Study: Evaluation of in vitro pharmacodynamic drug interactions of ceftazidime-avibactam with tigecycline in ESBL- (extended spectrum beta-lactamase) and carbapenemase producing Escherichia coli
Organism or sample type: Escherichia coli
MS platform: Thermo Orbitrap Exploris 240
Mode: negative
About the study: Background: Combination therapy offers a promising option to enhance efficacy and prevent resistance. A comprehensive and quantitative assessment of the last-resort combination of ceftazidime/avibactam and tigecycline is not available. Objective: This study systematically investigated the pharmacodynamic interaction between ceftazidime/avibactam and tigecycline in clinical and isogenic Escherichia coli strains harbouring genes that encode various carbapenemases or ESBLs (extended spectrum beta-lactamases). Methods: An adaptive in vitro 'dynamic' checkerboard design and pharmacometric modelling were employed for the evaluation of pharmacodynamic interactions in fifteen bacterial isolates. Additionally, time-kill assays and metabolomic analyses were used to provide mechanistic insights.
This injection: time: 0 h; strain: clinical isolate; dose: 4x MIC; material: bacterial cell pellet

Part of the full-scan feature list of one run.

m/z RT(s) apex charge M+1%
198.851 190 8.6e4 - -
83.025 191 8.3e5 - -
65.015 191 5.9e5 - -
109.041 191 3.2e5 - -
107.036 191 2.4e5 - -
124.052 191 1.9e5 - -
107.045 191 1.8e5 - -
132.057 191 1.7e5 - -
133.052 191 1.2e5 - -
130.041 191 1.1e5 - -
65.999 191 9.7e4 - -
163.063 191 9.1e4 - -
157.052 191 8.7e4 - -
186.079 191 8.2e4 - -
153.020 193 2.8e5 - -
61.018 193 2.1e6 - -
73.030 194 9.2e5 - -
136.863 195 1.3e5 - -
61.018 195 2.1e6 - -
155.002 196 4.7e5 - -
99.009 197 6.6e5 - -
169.834 197 5.0e5 - -
156.991 197 3.3e5 - -
129.056 197 2.7e5 1 7
179.038 197 1.3e5 - -
65.015 198 4.9e5 - -
171.832 198 2.1e5 - -
167.837 199 5.4e5 - -
61.018 200 2.0e6 - -
155.002 200 4.6e5 - -
136.863 200 1.4e5 - -
99.009 200 1.0e6 - -
146.966 200 8.8e5 - -
83.025 202 5.5e5 - -
145.052 202 1.3e5 - -
171.068 202 1.2e5 - -
157.052 202 1.2e5 - -
163.063 202 1.1e5 - -
186.079 202 1.1e5 - -
213.038 202 9.4e4 1 13
130.041 202 9.3e4 - -
159.068 202 9.3e4 - -
131.035 202 4.2e5 1 6
136.863 204 1.4e5 - -
73.030 204 9.9e5 - -
116.929 205 2.4e5 - -
162.042 205 1.1e5 - -
146.966 206 8.4e5 - -
179.038 206 1.3e5 - -
73.030 207 1.1e6 - -
275.104 208 1.0e5 - -
61.018 209 2.0e6 - -
208.935 209 1.2e5 - -
155.002 210 4.6e5 - -
151.026 210 3.3e5 - -
232.925 210 1.1e5 - -
61.018 211 2.1e6 - -
146.966 211 7.1e5 - -
83.025 212 6.7e5 - -
65.015 212 6.6e5 - -
109.041 212 3.3e5 - -
91.030 212 3.1e5 - -
145.052 212 2.1e5 - -
107.036 212 1.9e5 - -
132.057 212 1.8e5 - -
171.068 212 1.7e5 - -
130.041 212 1.6e5 - -
157.052 212 1.6e5 - -
172.958 212 1.5e5 - -
163.063 212 1.3e5 - -
118.041 212 1.2e5 - -
186.079 212 1.2e5 - -
120.057 212 1.1e5 - -
159.068 212 1.1e5 - -
133.052 212 1.1e5 - -
148.052 212 8.8e4 - -
194.974 212 8.8e4 - -
203.940 212 8.2e4 - -
198.079 212 7.9e4 - -
155.002 213 4.9e5 - -
136.863 213 1.3e5 - -
61.018 214 2.1e6 - -
106.041 217 1.6e6 1 11
156.991 217 3.1e5 - -
65.015 217 7.4e5 - -
73.030 218 1.1e6 - -
83.025 218 7.9e5 - -
109.041 218 4.1e5 - -
107.036 218 3.0e5 - -
145.052 218 2.4e5 - -
132.057 218 2.1e5 - -
124.052 218 1.7e5 - -
130.041 218 1.4e5 - -
118.041 218 1.4e5 - -
171.068 218 1.3e5 - -
133.052 218 1.1e5 - -
157.052 218 1.1e5 - -
131.036 218 1.1e5 - -
186.079 218 1.1e5 - -
105.046 218 1.0e5 - -
159.068 218 1.0e5 - -
121.052 218 9.8e4 - -
163.063 218 9.7e4 - -
148.052 218 8.5e4 - -
61.018 219 2.1e6 - -
155.002 219 4.8e5 - -
151.022 220 9.1e4 - -
673.463 220 8.5e4 - -
83.025 221 5.2e5 - -
151.051 222 8.7e4 - -
61.018 223 2.2e6 - -
170.092 223 5.1e5 - -
179.035 223 9.0e4 - -
73.030 223 1.2e6 - -
83.025 223 8.7e5 1 6
326.045 223 8.8e4 - -
61.018 224 2.1e6 - -
65.015 225 1.9e6 1 2
109.041 225 1.1e6 - -
145.052 225 1.0e6 - -
107.036 225 9.2e5 - -
91.030 225 8.3e5 - -
132.057 225 6.8e5 - -
107.044 225 6.6e5 - -
124.052 225 5.7e5 - -
130.041 225 5.3e5 - -
92.025 225 4.7e5 - -
68.014 225 4.5e5 - -
131.036 225 4.4e5 - -
120.057 225 4.0e5 - -
133.052 225 3.9e5 - -
157.052 225 3.8e5 - -
118.041 225 3.8e5 - -
171.068 225 3.4e5 - -
186.079 225 3.2e5 - -
159.068 225 3.2e5 - -
148.052 225 3.1e5 - -
82.030 225 3.0e5 - -
105.046 225 2.7e5 - -
163.063 225 2.6e5 - -
147.068 225 2.5e5 - -
123.057 225 2.3e5 - -
65.999 225 2.3e5 - -
144.057 225 2.1e5 - -
66.010 225 2.0e5 - -
110.036 225 2.0e5 - -
136.052 225 1.9e5 - -
121.052 225 1.9e5 - -
97.041 225 1.8e5 - -
150.067 225 1.8e5 - -
122.036 225 1.8e5 - -
172.063 225 1.7e5 - -
138.067 225 1.7e5 - -
134.036 225 1.7e5 - -
134.073 225 1.7e5 - -
90.010 225 1.7e5 - -
116.026 225 1.6e5 - -
82.041 225 1.6e5 - -
198.079 225 1.6e5 - -
67.030 225 1.5e5 - -
95.025 225 1.5e5 - -
104.026 225 1.5e5 - -
107.025 225 1.4e5 - -
173.083 225 1.4e5 - -
96.057 225 1.3e5 - -
225.090 225 1.2e5 - -
175.063 225 1.1e5 - -
149.047 225 1.1e5 - -
210.079 225 1.1e5 - -
146.073 225 1.1e5 - -
205.073 225 1.0e5 - -
161.084 225 1.0e5 - -
189.078 225 1.0e5 - -
162.067 225 1.0e5 - -
177.078 225 9.3e4 - -
185.083 225 8.6e4 - -
81.046 225 8.3e4 - -
200.094 225 8.2e4 - -
108.057 225 8.1e4 - -
151.022 226 1.8e5 - -
241.120 227 1.0e6 1 12
250.952 227 2.3e5 - -
248.925 227 1.4e5 1 8
304.115 227 1.3e5 - -
364.982 227 8.6e4 - -
152.030 227 1.1e6 - -
108.020 227 3.4e5 1 7
151.052 227 1.0e5 - -
236.004 228 2.9e5 1 8
214.022 229 5.0e5 - -
341.016 229 3.3e5 1 13
325.042 229 8.5e5 - -
152.023 229 2.9e5 - -
153.031 229 9.6e4 - -
250.923 229 8.7e4 - -
73.030 230 1.2e6 - -
196.011 230 1.2e5 - -
303.060 230 1.0e5 1 17
233.029 230 8.0e4 - -
208.985 230 9.0e4 - -
147.066 231 8.3e4 - -
171.068 232 2.1e5 - -
198.079 232 1.2e5 - -
213.090 232 1.0e5 - -
172.063 232 9.6e4 - -
159.068 232 9.5e4 - -
182.032 232 9.3e4 - -
225.090 232 8.5e4 - -
61.018 232 2.2e6 - -
106.041 233 1.8e6 - -
348.160 233 8.2e4 - -
73.030 234 1.1e6 - -
61.018 235 2.1e6 - -
136.863 235 1.0e5 - -
155.002 236 4.6e5 - -
61.018 237 2.1e6 - -
146.966 238 3.0e5 - -
61.018 239 2.0e6 - -
155.002 239 4.7e5 - -
61.018 240 2.1e6 - -
109.041 241 3.2e5 - -
145.052 241 2.1e5 - -
124.052 241 1.9e5 - -
132.057 241 1.7e5 - -
157.052 241 1.5e5 - -
163.063 241 1.3e5 - -
130.041 241 1.2e5 - -
120.057 241 1.1e5 - -
131.037 241 9.9e4 - -
118.041 241 9.5e4 - -
198.079 241 8.6e4 - -
105.046 241 8.0e4 - -
60.018 242 8.5e4 - -
83.025 243 6.7e5 - -
65.015 243 6.6e5 - -
316.188 243 1.2e5 - -
107.036 244 2.2e5 - -
133.052 244 9.5e4 - -
65.999 244 8.2e4 - -
146.966 245 7.2e5 - -
227.104 245 1.2e5 1 10
194.906 245 2.6e5 - -
132.868 247 3.6e5 - -
259.130 247 1.3e5 1 13
61.018 249 2.0e6 - -
146.966 249 7.5e5 - -
83.025 250 7.6e5 - -
65.015 250 5.8e5 - -
87.009 250 4.0e5 - -
283.069 251 3.3e5 - -
171.068 252 1.6e5 - -
186.079 252 9.9e4 - -
159.068 252 8.2e4 - -
236.953 253 8.4e4 - -
65.015 253 4.2e5 - -
177.078 255 7.9e4 - -
171.068 257 1.8e5 - -
157.052 257 1.2e5 - -
186.079 257 1.1e5 - -
159.068 257 8.1e4 - -
61.018 257 2.0e6 - -
87.045 257 8.2e4 - -
61.018 258 2.1e6 - -
137.105 258 1.0e6 - -
179.038 258 1.1e5 - -
133.992 258 9.5e4 - -
329.153 258 8.9e4 - -
61.018 260 2.1e6 - -
65.015 261 8.6e5 - -
66.010 261 1.5e5 - -
92.026 261 1.4e5 - -
107.036 262 9.7e4 - -
65.015 263 3.5e5 - -
208.935 263 1.2e5 - -
303.050 263 9.2e4 1 18
330.070 264 1.9e5 1 14
349.077 264 1.1e5 1 14
61.018 265 2.1e6 - -
232.925 265 8.3e4 - -
121.030 267 8.2e4 - -
65.015 268 5.1e5 - -
83.025 269 7.7e5 - -
109.041 269 2.3e5 - -
171.068 269 1.5e5 - -
107.036 269 1.5e5 - -
145.052 269 1.3e5 - -
157.052 269 1.2e5 - -
124.052 269 1.2e5 - -
132.057 269 1.2e5 - -
186.079 269 1.1e5 - -
163.063 269 1.1e5 - -
159.068 269 9.6e4 - -
107.045 269 9.6e4 - -
65.999 269 7.9e4 - -
130.088 270 4.2e5 - -
179.038 270 1.2e5 - -
261.125 271 3.2e5 1 15
241.120 271 1.3e5 - -
61.018 272 2.1e6 - -
146.966 272 9.4e5 - -
73.030 272 3.9e5 - -
65.015 274 4.6e5 - -
65.015 275 3.4e5 - -
146.966 276 1.0e6 - -
259.076 276 9.8e4 1 15
137.105 277 1.8e6 - -
130.088 277 4.4e5 - -
136.863 277 1.3e5 - -
73.030 279 5.0e5 - -
61.018 280 2.1e6 - -
137.105 280 2.0e6 - -
180.924 280 1.5e5 - -
136.863 280 1.4e5 - -
106.041 281 1.1e6 - -
130.087 281 4.8e5 - -
61.018 282 2.1e6 - -
73.030 282 5.9e5 - -
65.015 282 4.2e5 - -
201.026 283 1.3e6 - -
219.108 283 1.6e5 - -
195.855 283 1.2e5 - -
141.017 284 1.6e6 - -
137.105 285 2.0e6 - -
73.030 285 7.2e5 - -
223.799 285 8.6e4 - -
170.833 285 4.2e5 1 5
168.836 285 2.7e5 - -
197.852 285 1.3e5 - -
136.863 286 1.7e5 - -
65.015 287 2.8e5 - -
132.868 288 7.1e5 - -
115.040 288 1.6e5 1 9
106.041 289 6.2e5 - -
83.025 289 4.2e5 - -
65.015 289 3.5e5 - -
73.030 289 9.3e5 - -
137.105 290 2.1e6 - -
123.902 292 2.2e5 - -
125.901 292 7.9e4 - -
235.020 292 9.4e4 - -
61.018 293 2.1e6 - -
106.041 293 2.1e5 - -
133.016 293 8.7e4 - -
359.098 294 1.3e5 - -
61.018 294 2.2e6 - -
170.087 294 3.0e5 - -
343.124 294 2.2e5 - -
170.061 294 1.7e5 - -
321.141 294 1.0e5 - -
170.088 295 3.3e5 - -
346.054 295 9.4e4 - -
134.865 296 4.3e5 - -
134.866 296 2.4e5 - -
255.070 297 4.5e5 - -
106.041 297 3.5e5 - -
312.104 297 2.5e5 - -
344.058 297 2.1e5 - -
136.863 297 2.0e5 - -
328.082 297 1.1e5 - -
103.040 297 8.6e4 - -
181.048 297 8.2e4 - -
252.095 297 6.2e5 - -
268.069 297 2.6e5 1 7
423.182 297 1.5e5 1 22
346.027 297 1.5e5 - -
235.954 297 1.4e5 - -
169.089 298 1.7e6 - -
337.089 298 4.2e5 1 12
379.148 298 3.2e5 1 6
376.154 298 2.6e5 - -
162.940 298 9.6e4 - -
60.017 298 8.4e4 - -
171.095 299 1.4e6 1 14
153.065 299 1.4e6 1 3
363.174 299 5.4e5 1 7
303.959 299 1.9e5 - -
357.153 299 1.3e5 - -
355.188 299 1.2e5 1 25
461.150 299 8.9e4 - -
308.127 299 8.8e4 - -
534.260 299 8.2e4 1 19
72.009 299 8.0e4 - -
132.868 299 6.1e5 - -
227.104 299 3.7e5 - -
307.954 299 1.1e5 - -
271.044 299 9.9e4 - -
170.087 300 4.3e5 - -
305.956 300 2.1e5 - -
228.051 300 8.9e4 - -
290.100 301 1.1e5 - -
179.038 301 9.9e4 - -
170.124 302 9.6e4 - -
73.030 302 8.4e5 - -
170.096 302 2.3e5 - -
73.030 303 7.8e5 - -
278.001 303 1.2e5 - -
61.018 304 2.2e6 - -
132.868 304 5.4e5 - -
330.186 304 1.4e5 - -
136.101 307 4.6e5 - -
